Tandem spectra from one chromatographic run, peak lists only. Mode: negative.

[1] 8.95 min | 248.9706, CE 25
x=112.9838 y=98
x=136.9080 y=4
x=180.9106 y=22
x=180.9714 y=2
x=248.9713 y=100

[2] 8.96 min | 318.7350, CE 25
x=78.6652 y=2
x=138.9043 y=3
x=174.9535 y=2
x=318.7348 y=100

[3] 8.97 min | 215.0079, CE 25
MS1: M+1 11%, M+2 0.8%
x=215.0078 y=100
x=215.0468 y=1
x=215.0571 y=1

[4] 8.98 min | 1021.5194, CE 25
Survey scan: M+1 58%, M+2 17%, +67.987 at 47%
x=152.9942 y=3
x=222.9979 y=4
x=241.0099 y=17
x=259.0212 y=2
x=283.2622 y=18
x=297.0364 y=3
x=303.2307 y=18
x=315.0470 y=3
x=330.9744 y=2
x=419.2526 y=12
x=581.3047 y=12
x=599.3141 y=2
x=601.2722 y=2
x=621.2971 y=2
x=885.3403 y=2
x=885.5446 y=100

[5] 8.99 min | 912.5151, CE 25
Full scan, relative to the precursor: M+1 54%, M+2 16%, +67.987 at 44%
x=112.9838 y=100
x=126.9034 y=39
x=180.9713 y=9
x=314.0441 y=7
x=456.0013 y=7

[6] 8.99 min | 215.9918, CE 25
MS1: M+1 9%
x=144.0070 y=2
x=215.9913 y=100

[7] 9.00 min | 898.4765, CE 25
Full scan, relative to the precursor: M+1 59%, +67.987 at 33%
x=112.9840 y=20
x=129.9497 y=6
x=144.8787 y=7
x=149.9478 y=5
x=200.8810 y=5
x=255.2307 y=46
x=283.2411 y=39
x=327.2309 y=80
x=452.2744 y=14
x=614.1684 y=6
x=762.5042 y=100
x=830.4946 y=10

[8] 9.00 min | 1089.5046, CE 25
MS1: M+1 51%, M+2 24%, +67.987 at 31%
x=191.9490 y=5
x=197.2046 y=5
x=230.2563 y=6
x=241.0103 y=6
x=283.2611 y=10
x=303.2304 y=15
x=330.9787 y=17
x=398.9649 y=14
x=419.2547 y=11
x=776.1445 y=5
x=885.3617 y=8
x=885.5443 y=100

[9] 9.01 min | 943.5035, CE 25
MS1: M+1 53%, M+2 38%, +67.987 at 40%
x=95.8809 y=6
x=241.0099 y=15
x=283.2629 y=15
x=303.2305 y=12
x=352.3625 y=7
x=419.2511 y=16
x=581.3118 y=13
x=885.5415 y=100

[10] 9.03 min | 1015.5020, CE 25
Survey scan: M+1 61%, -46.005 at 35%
x=95.0273 y=5
x=103.8851 y=4
x=168.0375 y=5
x=236.9455 y=14
x=324.9638 y=5
x=340.3311 y=5
x=342.9731 y=8
x=371.0060 y=13
x=398.9973 y=38
x=417.0081 y=100
x=520.7944 y=5
x=615.3983 y=5
x=637.2645 y=12
x=657.2333 y=10
x=683.2626 y=25
x=703.2361 y=8
x=828.8527 y=5
x=948.1165 y=5

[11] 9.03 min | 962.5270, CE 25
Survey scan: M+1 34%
x=75.8853 y=3
x=112.9838 y=100
x=144.8806 y=4
x=151.0084 y=4
x=180.9707 y=12
x=639.2601 y=5

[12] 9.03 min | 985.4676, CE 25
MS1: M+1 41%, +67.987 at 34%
x=96.9583 y=84
x=210.1246 y=16
x=283.2610 y=22
x=312.9401 y=75
x=326.2428 y=17
x=326.9209 y=36
x=368.9644 y=19
x=386.9749 y=34
x=418.9673 y=24
x=576.7434 y=17
x=653.2365 y=100
x=673.2059 y=75
x=685.2264 y=90
x=761.1379 y=16
x=863.9835 y=22
x=886.5411 y=45
x=887.5435 y=27
x=985.4703 y=82

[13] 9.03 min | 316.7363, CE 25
x=144.8800 y=1
x=316.7367 y=100

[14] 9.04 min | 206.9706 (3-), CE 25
x=98.2635 y=2
x=118.9911 y=10
x=121.0278 y=5
x=161.0435 y=3
x=162.9809 y=100
x=163.0740 y=2
x=163.1111 y=2
x=164.8936 y=3
x=206.9707 y=56
x=301.5164 y=2
x=301.5581 y=7

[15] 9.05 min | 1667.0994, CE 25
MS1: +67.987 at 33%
x=78.9573 y=4
x=98.3928 y=4
x=152.9937 y=5
x=222.9992 y=4
x=241.0100 y=17
x=283.2621 y=20
x=297.0355 y=3
x=301.5490 y=2
x=303.2306 y=20
x=419.2535 y=11
x=581.3065 y=10
x=599.3188 y=2
x=885.5441 y=100
x=886.5447 y=4

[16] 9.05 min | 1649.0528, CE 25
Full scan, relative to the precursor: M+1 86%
x=88.6676 y=7
x=185.7654 y=6
x=197.9858 y=8
x=241.0099 y=14
x=283.2610 y=14
x=301.5406 y=24
x=303.2323 y=15
x=377.9786 y=7
x=383.8827 y=6
x=439.9306 y=7
x=581.3049 y=10
x=885.5438 y=100
x=901.8936 y=6

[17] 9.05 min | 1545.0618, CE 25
x=78.9572 y=2
x=98.2551 y=2
x=99.2840 y=3
x=109.0475 y=2
x=140.0098 y=7
x=150.0639 y=2
x=196.0354 y=5
x=229.1941 y=6
x=235.2001 y=2
x=255.2309 y=71
x=274.1387 y=2
x=283.2412 y=42
x=301.5386 y=11
x=327.2303 y=100
x=327.2752 y=4
x=328.2343 y=4
x=452.2736 y=18
x=595.4723 y=2
x=670.4769 y=2
x=762.5034 y=86
x=763.5038 y=8
x=1390.5319 y=3

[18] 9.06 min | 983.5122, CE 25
x=96.9583 y=100
x=168.0345 y=7
x=241.0088 y=15
x=283.2606 y=10
x=303.2308 y=9
x=306.1970 y=7
x=419.2552 y=9
x=613.1970 y=8
x=727.0060 y=9
x=885.5466 y=83

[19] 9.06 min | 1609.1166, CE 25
x=85.1702 y=3
x=168.0413 y=3
x=255.2309 y=38
x=259.2409 y=6
x=303.2305 y=100
x=304.2335 y=4
x=480.3025 y=9
x=766.5342 y=77
x=767.5370 y=8
x=826.5544 y=3

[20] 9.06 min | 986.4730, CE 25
x=294.9296 y=48
x=312.9395 y=100
x=326.9192 y=45
x=653.2371 y=92
x=654.2361 y=72
x=673.2030 y=54
x=674.2034 y=55
x=685.2224 y=54
x=686.2222 y=61
x=887.5400 y=36

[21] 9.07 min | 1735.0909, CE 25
x=82.4435 y=12
x=149.9576 y=13
x=205.7568 y=13
x=241.0087 y=24
x=259.2791 y=14
x=283.2612 y=23
x=301.5367 y=42
x=303.2290 y=22
x=885.5429 y=100
x=1252.5588 y=18

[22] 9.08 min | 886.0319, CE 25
x=78.9574 y=10
x=96.9678 y=2
x=152.9939 y=24
x=222.9992 y=18
x=240.9817 y=3
x=241.0100 y=78
x=259.0201 y=6
x=259.2419 y=7
x=283.2259 y=3
x=283.2622 y=87
x=283.3153 y=2
x=297.0356 y=14
x=303.2306 y=100
x=315.0477 y=3
x=419.2537 y=49
x=437.2668 y=4
x=439.2260 y=7
x=581.3063 y=40
x=581.4105 y=2
x=599.3138 y=9
x=601.2745 y=7

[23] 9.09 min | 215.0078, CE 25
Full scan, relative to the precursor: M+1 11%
x=214.9590 y=1
x=214.9689 y=1
x=215.0077 y=100

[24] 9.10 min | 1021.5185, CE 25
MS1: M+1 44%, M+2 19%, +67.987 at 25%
x=102.9549 y=2
x=152.9939 y=5
x=222.9995 y=3
x=241.0100 y=13
x=283.2616 y=13
x=303.2301 y=19
x=419.2534 y=11
x=581.3066 y=11
x=601.2711 y=2
x=885.5446 y=100
x=885.7443 y=3

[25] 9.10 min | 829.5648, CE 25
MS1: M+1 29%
x=110.9298 y=4
x=118.9617 y=4
x=255.2320 y=32
x=256.2342 y=38
x=257.2370 y=18
x=259.2403 y=6
x=260.2444 y=6
x=276.1810 y=6
x=303.2307 y=72
x=304.2341 y=100
x=305.2373 y=65
x=306.2402 y=11
x=481.3106 y=6
x=482.3112 y=7
x=546.4228 y=5
x=587.4047 y=5
x=620.2979 y=5
x=768.5305 y=23
x=769.5443 y=60

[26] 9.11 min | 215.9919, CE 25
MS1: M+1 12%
x=144.0069 y=2
x=215.9913 y=100

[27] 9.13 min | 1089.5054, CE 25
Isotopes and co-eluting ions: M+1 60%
x=110.9280 y=7
x=168.0405 y=7
x=239.2991 y=6
x=240.2851 y=7
x=240.7632 y=7
x=240.8790 y=7
x=241.0097 y=8
x=283.2595 y=9
x=299.3414 y=7
x=303.2313 y=10
x=322.1243 y=7
x=330.9802 y=18
x=337.8649 y=7
x=347.8597 y=6
x=395.7860 y=7
x=398.9645 y=19
x=472.6890 y=7
x=581.3042 y=12
x=599.4791 y=7
x=837.6606 y=7
x=885.5435 y=100
x=1053.9907 y=7

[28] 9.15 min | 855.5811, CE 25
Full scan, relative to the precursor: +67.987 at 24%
x=96.9585 y=9
x=140.1495 y=8
x=260.2446 y=13
x=281.2470 y=33
x=282.2500 y=40
x=283.2537 y=22
x=291.1296 y=9
x=303.2308 y=74
x=304.2343 y=100
x=305.2371 y=63
x=306.2386 y=17
x=421.9159 y=11
x=795.5591 y=70
x=839.3577 y=9

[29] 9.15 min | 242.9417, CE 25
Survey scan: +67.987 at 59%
x=146.9591 y=27
x=174.9541 y=100
x=225.1109 y=2
x=225.1485 y=4

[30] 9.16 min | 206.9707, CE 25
x=118.9911 y=14
x=121.0277 y=4
x=162.9809 y=100
x=164.8933 y=2
x=206.9707 y=46

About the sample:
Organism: Mus musculus
Acquired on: Thermo Q Exactive Plus Orbitrap
Material: liver
Method: negative mode, reversed phase C18
Genotype: wild type
Treatment: high-fat diet
Time: 16 weeks
Title: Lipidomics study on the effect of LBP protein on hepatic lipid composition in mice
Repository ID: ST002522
